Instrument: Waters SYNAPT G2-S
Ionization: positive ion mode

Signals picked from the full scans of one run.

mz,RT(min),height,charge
244.226,15.59,3.5e2,-
104.008,15.60,3.4e2,-
611.338,15.61,2.2e2,-
337.105,15.61,3.9e2,-
142.966,15.61,3.7e2,-
175.131,15.61,2.2e2,-
340.267,15.61,4.3e2,-
785.589,15.62,5.2e2,-
432.243,15.62,2.9e2,-
411.327,15.63,5.1e2,-
149.058,15.63,4.9e2,-
487.236,15.63,3.8e2,1
279.090,15.63,3.5e2,-
373.269,15.65,4.4e2,1
119.085,15.65,3.4e2,-
535.188,15.65,3.0e2,-
235.168,15.65,2.5e2,-
275.195,15.66,4.8e2,-
218.627,15.66,3.4e2,-
490.242,15.66,2.9e2,-
261.181,15.66,5.2e2,-
322.258,15.66,5.0e2,-
356.262,15.66,3.9e2,-
412.267,15.66,3.6e2,-
788.588,15.66,3.6e2,-
211.146,15.66,3.5e2,-
207.120,15.66,3.1e2,-
177.126,15.66,2.9e2,-
429.196,15.66,2.8e2,-
105.069,15.66,2.7e2,-
453.327,15.66,2.7e2,-
222.154,15.66,2.4e2,-
131.085,15.66,2.1e2,-
395.222,15.67,4.9e2,-
161.131,15.67,4.0e2,-
874.465,15.67,2.9e2,-
301.212,15.67,2.9e2,-
173.131,15.67,2.8e2,-
97.968,15.67,2.6e2,-
229.084,15.67,5.2e2,-
428.195,15.67,4.7e2,-
410.185,15.67,4.4e2,-
175.146,15.67,4.3e2,-
147.115,15.67,3.7e2,-
141.069,15.67,3.6e2,-
203.177,15.67,3.5e2,-
263.197,15.67,3.4e2,-
230.195,15.67,2.7e2,-
413.262,15.67,2.6e2,-
315.229,15.67,2.4e2,-
169.099,15.67,2.3e2,-
159.116,15.67,5.2e2,-
767.572,15.67,4.1e2,-
446.162,15.67,3.5e2,-
171.149,15.67,3.1e2,-
187.146,15.67,3.0e2,-
133.100,15.67,3.0e2,-
838.500,15.67,2.8e2,-
171.114,15.67,2.5e2,-
824.524,15.67,2.3e2,-
149.131,15.67,2.2e2,-
227.631,15.68,5.2e2,-
201.162,15.68,4.3e2,-
467.216,15.68,4.2e2,1
337.251,15.68,3.2e2,-
399.302,15.68,2.8e2,-
236.638,15.68,2.7e2,-
181.120,15.68,2.4e2,-
276.200,15.68,2.1e2,-
145.100,15.68,4.7e2,-
229.192,15.68,4.7e2,-
824.537,15.68,4.2e2,-
195.135,15.68,3.2e2,-
488.234,15.68,2.9e2,-
121.101,15.68,2.7e2,-
128.060,15.68,2.4e2,-
540.142,15.68,2.2e2,-
492.238,15.68,2.2e2,-
432.247,15.68,4.4e2,-
128.062,15.68,4.0e2,-
838.490,15.68,3.8e2,-
249.183,15.68,2.6e2,-
477.245,15.69,5.2e2,1
235.165,15.69,2.7e2,-
490.234,15.69,2.4e2,-
473.233,15.69,2.4e2,-
198.114,15.69,2.6e2,-
187.147,15.70,2.1e2,-
229.156,15.70,2.4e2,-
436.243,15.70,2.2e2,-
135.116,15.71,3.2e2,-
508.241,15.71,2.6e2,-
97.968,15.72,3.0e2,-
133.929,15.72,2.6e2,-
416.281,15.73,3.1e2,-
279.088,15.73,3.0e2,-
551.283,15.73,2.5e2,-
337.102,15.73,2.3e2,-
431.240,15.74,3.1e2,-
141.983,15.74,3.1e2,-
